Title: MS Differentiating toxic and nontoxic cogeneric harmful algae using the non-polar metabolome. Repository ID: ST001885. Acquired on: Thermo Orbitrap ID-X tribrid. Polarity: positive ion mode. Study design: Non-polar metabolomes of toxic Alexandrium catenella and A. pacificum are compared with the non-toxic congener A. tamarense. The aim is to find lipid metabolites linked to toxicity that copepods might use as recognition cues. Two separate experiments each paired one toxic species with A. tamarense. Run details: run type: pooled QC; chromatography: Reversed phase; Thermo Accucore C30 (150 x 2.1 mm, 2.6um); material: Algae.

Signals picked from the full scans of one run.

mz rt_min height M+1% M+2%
772.594 4.79 1.8e6 51 17
634.541 4.79 1.6e6 51 9
589.483 4.79 1.2e6 59 -
1199.940 4.79 1.2e6 93 39
1117.984 4.79 1.1e6 89 38
1041.953 4.79 1.1e6 76 24
497.515 4.79 1.0e6 36 -
665.514 4.79 9.6e5 49 -
571.472 4.79 8.3e5 36 -
1063.935 4.79 7.2e5 72 37
313.274 4.79 5.7e5 - -
806.591 4.80 3.5e6 41 11
688.551 4.80 1.4e6 57 -
1275.971 4.80 1.0e6 97 44
786.601 4.80 7.8e5 - -
777.549 4.80 6.2e5 55 -
1203.029 4.81 5.6e5 76 51
566.598 4.82 1.2e6 31 -
1225.956 4.82 6.5e5 83 -
1102.850 4.82 5.7e5 84 -
1268.956 4.83 1.1e6 81 45
580.614 4.83 1.1e6 - -
1583.144 4.83 8.9e5 102 54
618.509 4.83 6.2e5 - -
479.494 4.83 4.1e6 38 9
1344.987 4.83 1.1e6 98 43
1273.911 4.83 1.1e6 85 31
597.488 4.83 5.4e5 - -
1141.940 4.84 2.1e6 73 27
792.606 4.84 9.9e5 - -
615.498 4.84 8.5e5 43 -
660.557 4.84 7.8e5 55 -
721.507 4.84 7.2e5 - -
173.448 4.84 7.1e5 - -
685.436 4.85 4.4e6 42 -
637.480 4.85 3.3e6 42 8
707.492 4.85 2.5e6 - -
747.662 4.85 2.2e6 53 17
1294.972 4.85 2.1e6 92 52
1347.882 4.85 1.3e6 95 43
840.587 4.85 6.1e5 - -
1299.927 4.86 1.9e6 78 56
1398.989 4.86 1.3e6 98 53
722.527 4.86 1.2e6 59 -
1369.938 4.86 5.8e5 - -
791.549 4.86 5.6e5 - -
808.630 4.88 2.8e6 44 12
813.585 4.88 6.4e5 46 -
687.442 4.88 5.9e5 - -
722.510 4.88 5.8e5 - -
738.550 4.88 5.7e5 - -
758.572 4.90 3.7e6 58 15
454.481 4.90 6.2e5 - -
763.527 4.91 8.7e5 - -
732.556 4.93 1.2e6 70 15
588.499 4.94 2.5e6 39 10
413.266 4.94 5.9e5 - -
565.423 4.95 6.7e5 42 -
1030.771 4.95 6.6e5 81 26
965.670 4.95 6.5e5 - -
992.697 4.95 6.3e5 - -
988.724 4.95 6.1e5 63 -
1054.771 4.95 1.0e6 84 27
984.692 4.95 8.8e5 69 19
1068.786 4.95 7.9e5 56 28
778.560 4.95 5.5e5 42 -
870.682 4.96 3.9e6 64 17
1012.724 4.96 7.9e5 67 31
644.525 4.96 6.7e5 43 -
1151.940 4.96 6.4e5 76 35
416.373 4.96 6.1e5 25 -
582.509 4.97 4.6e6 38 6
587.465 4.97 2.3e6 40 8
964.666 4.97 8.9e5 - -
960.692 4.97 6.1e5 - -
804.575 4.99 2.8e6 50 7
786.609 4.99 5.5e5 51 -
806.591 5.00 2.6e6 47 12
479.493 5.00 2.5e6 33 6
566.598 5.00 1.9e6 32 7
436.342 5.00 1.5e6 29 -
580.614 5.00 9.7e5 51 5
770.651 5.01 2.7e6 51 14
687.496 5.01 2.6e6 45 11
661.480 5.01 2.3e6 47 12
710.572 5.01 1.6e6 52 13
684.556 5.01 1.6e6 49 10
747.661 5.01 7.4e5 - -
800.604 5.06 1.8e6 49 22
982.257 5.06 8.8e5 83 64
814.619 5.06 7.4e5 52 -
692.619 5.07 1.4e6 53 11
560.467 5.07 1.2e6 37 6
706.635 5.07 1.1e6 47 11
660.556 5.08 2.1e6 48 -
630.546 5.08 1.2e6 45 -
1251.971 5.08 1.0e6 90 39
615.498 5.08 1.0e6 - -
287.201 5.08 9.1e5 21 -
650.572 5.08 7.3e5 42 -
